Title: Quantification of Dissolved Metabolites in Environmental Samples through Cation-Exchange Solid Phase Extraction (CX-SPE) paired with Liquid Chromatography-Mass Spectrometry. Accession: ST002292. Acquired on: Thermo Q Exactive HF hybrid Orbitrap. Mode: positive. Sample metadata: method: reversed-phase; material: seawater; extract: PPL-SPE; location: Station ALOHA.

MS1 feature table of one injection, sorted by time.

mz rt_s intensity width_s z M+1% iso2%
183.989 404 9.9e4 4 - - -
183.989 406 9.6e4 2 - - -
188.564 407 4.7e5 40 - - -
199.988 407 2.8e5 2 - - -
183.989 407 8.7e4 1 - - -
183.989 409 9.3e4 6 - - -
336.160 409 8.6e4 10 - - -
236.201 411 1.1e5 4 - - -
135.096 412 9.2e4 2 - - -
394.202 412 9.0e4 9 1 34 -
342.207 412 6.3e4 12 - - -
225.196 412 4.7e5 9 1 16 -
134.090 412 2.1e5 1 - - -
203.121 412 1.3e5 105 - - -
298.180 412 9.6e4 3 - - -
195.118 413 1.3e5 3 - - -
135.097 413 1.5e5 3 - - -
211.596 413 9.8e4 3 - - -
134.090 414 3.9e5 2 - - -
133.084 414 2.5e5 3 - - -
302.186 414 1.3e5 3 - - -
225.149 414 8.6e4 4 - - -
211.133 414 5.0e5 3 1 14 -
165.091 414 1.8e5 3 - - -
301.179 414 1.7e5 3 - - -
230.096 414 1.1e5 2 - - -
250.609 414 9.3e4 3 2 42 -
137.096 414 6.7e4 4 - - -
222.533 414 5.9e4 9 - - -
233.115 414 7.7e4 2 - - -
299.160 414 7.7e4 3 - - -
294.999 414 2.0e5 3 - - -
267.004 414 6.5e4 3 - - -
434.156 415 1.2e5 3 1 21 -
312.196 415 7.3e4 15 - - -
261.110 416 1.9e5 4 1 12 -
233.201 416 1.3e5 29 - - -
183.989 416 8.3e4 2 - - -
163.075 416 2.3e5 4 - - -
181.122 417 2.3e5 4 1 13 -
202.217 417 1.7e5 4 - - -
227.128 417 6.0e4 4 - - -
185.154 418 1.5e5 3 - - -
286.201 419 6.1e4 3 - - -
246.170 419 9.4e4 3 - - -
102.092 420 2.0e5 37 - - -
246.243 420 8.7e4 10 - - -
387.088 420 6.1e4 9 - - -
199.988 421 2.8e5 3 - - -
111.021 421 3.5e5 27 - - -
230.175 422 2.1e5 3 1 19 -
235.131 422 1.8e5 3 - - -
258.207 422 4.7e5 3 1 15 -
195.138 422 4.7e5 3 1 13 -
94.546 422 1.0e5 16 - - -
177.128 422 9.4e4 3 - - -
438.083 423 3.1e5 11 - - -
163.075 423 2.5e5 4 1 11 -
261.110 424 3.4e5 3 1 13 -
239.128 424 2.6e5 3 1 14 -
284.186 424 1.6e5 3 1 14 -
209.077 424 1.2e5 38 - - -
230.212 425 3.5e5 3 1 15 -
233.111 425 2.4e5 22 - - -
439.087 425 9.7e4 8 - - -
149.133 425 7.2e4 4 - - -
327.153 425 7.0e4 3 - - -
209.582 425 5.9e4 3 - - -
202.180 425 3.4e5 3 1 14 -
207.136 425 3.4e5 3 1 13 -
230.096 425 1.4e5 2 2 33 -
109.102 425 1.1e5 5 - - -
153.081 425 1.0e5 3 - - -
173.594 425 6.0e4 3 - - -
299.160 425 6.8e4 2 - - -
280.146 425 5.9e4 3 - - -
284.961 426 6.1e4 2 - - -
183.989 426 8.3e4 15 - - -
299.092 427 1.1e5 10 - - -
242.175 427 8.7e4 3 - - -
361.144 427 7.2e4 7 - - -
199.988 427 2.7e5 6 - - -
229.144 427 1.5e5 3 - - -
274.201 427 6.5e4 2 - - -
414.191 427 6.5e4 7 - - -
111.021 428 3.0e5 2 - - -
308.226 428 1.5e5 3 1 19 -
159.081 429 2.1e5 3 1 16 -
279.040 429 1.8e5 3 - - -
298.084 429 1.6e5 3 - - -
320.066 429 1.4e5 3 - - -
222.534 429 6.4e4 17 - - -
102.041 429 6.2e4 3 - - -
256.046 430 1.8e5 25 - - -
199.988 430 2.7e5 13 - - -
201.149 430 1.4e5 2 - - -
163.112 430 6.2e4 6 - - -
265.998 431 1.4e5 3 - - -
260.114 432 1.1e5 67 - - -
243.207 432 6.8e4 3 - - -
336.160 433 2.3e5 9 1 25 -
370.202 433 6.1e4 10 - - -
212.165 434 4.0e5 3 1 15 -
230.175 434 3.1e5 3 1 16 -
275.233 434 6.6e4 3 - - -
177.091 435 2.4e5 3 1 11 -
183.989 436 6.5e4 4 - - -
364.191 437 1.9e5 9 1 29 -
216.096 437 1.6e5 19 - - -
199.566 437 9.5e4 34 - - -
123.551 438 6.7e4 19 - - -
364.155 438 6.7e4 10 - - -
220.079 438 1.1e5 51 - - -
94.546 439 9.2e4 4 - - -
229.086 440 1.2e5 21 - - -
183.989 440 6.8e4 7 - - -
223.064 440 2.6e5 5 - - -
320.165 440 1.3e5 12 - - -
312.196 440 1.3e5 11 - - -
181.041 440 1.1e5 3 - - -
157.122 440 6.4e4 5 - - -
139.112 441 7.3e4 5 - - -
241.099 442 6.6e4 3 - - -
155.991 442 6.7e4 292 - - -
218.154 443 1.8e5 3 1 18 -
167.549 443 1.5e5 13 - - -
199.988 444 2.4e5 7 - - -
111.021 444 3.2e5 19 - - -
216.196 444 1.4e5 3 - - -
272.222 444 7.1e4 3 - - -
268.181 444 9.9e4 3 - - -
227.164 444 8.2e4 3 - - -
209.154 444 7.7e4 4 - - -
183.138 445 6.1e4 2 - - -
222.535 445 6.0e4 2 - - -
145.170 445 8.5e4 184 - - -
394.165 446 6.1e4 7 - - -
183.989 447 6.8e4 4 - - -
422.196 447 7.7e4 7 - - -
350.175 448 1.6e5 8 - - -
149.023 449 3.2e5 4 - - -
223.097 449 9.1e4 4 - - -
102.041 450 5.9e4 3 - - -
183.989 451 8.9e4 6 - - -
286.157 452 1.7e5 3 1 29 -
94.546 452 9.6e4 17 - - -
331.133 452 3.6e5 5 1 25 -
334.180 453 8.7e4 5 - - -
228.196 453 5.9e4 12 - - -
384.181 453 2.1e5 5 - - -
199.988 453 2.7e5 2 - - -
177.091 453 7.3e4 6 - - -
372.160 453 6.3e4 5 - - -
235.075 453 5.9e4 6 - - -
156.991 454 1.4e5 462 - - -
158.986 454 6.0e4 100 - - -
199.988 455 2.4e5 4 - - -
246.243 455 4.6e5 22 1 15 -
113.060 456 1.2e5 3 - - -
265.105 456 7.5e4 3 - - -
102.092 456 1.8e5 6 - - -
102.027 458 6.2e4 4 - - -
364.191 458 1.2e5 7 - - -
198.185 459 9.6e4 3 - - -
183.989 459 6.3e4 4 - - -
177.091 459 5.9e4 5 - - -
214.180 460 1.4e5 19 - - -
210.572 462 6.3e4 5 - - -
253.577 463 2.1e5 2 - - -
181.072 463 1.3e5 4 2 27 -
237.001 463 9.1e4 4 - - -
209.578 463 5.9e4 3 - - -
294.000 463 1.5e5 4 - - -
266.101 463 1.3e5 3 2 36 -
329.040 463 1.0e5 4 - - -
298.042 463 8.3e4 3 - - -
176.554 463 4.6e5 3 - - -
370.067 463 3.9e5 4 1 16 36
231.116 463 2.9e5 4 1 17 -
190.058 463 2.7e5 4 - - -
259.148 463 2.6e5 5 - - -
275.088 463 2.3e5 3 2 30 -
216.096 463 2.1e5 15 1 16 -
262.050 463 1.5e5 4 - - -
209.573 463 1.5e5 4 - - -
282.076 463 1.3e5 2 - - -
339.605 463 1.2e5 2 - - -
197.067 463 7.9e4 3 - - -
542.123 463 7.0e4 3 - - -
200.045 463 6.4e4 4 - - -
200.586 463 6.4e4 3 - - -
380.095 464 3.6e5 3 1 16 7
360.118 464 2.1e5 2 2 34 -
102.092 464 1.9e5 15 - - -
160.031 464 1.8e5 4 - - -
136.062 464 1.7e5 759 - - -
236.072 464 1.7e5 4 - - -
188.561 464 1.2e5 5 - - -
222.538 464 6.3e4 3 - - -
228.062 464 8.6e4 4 - - -
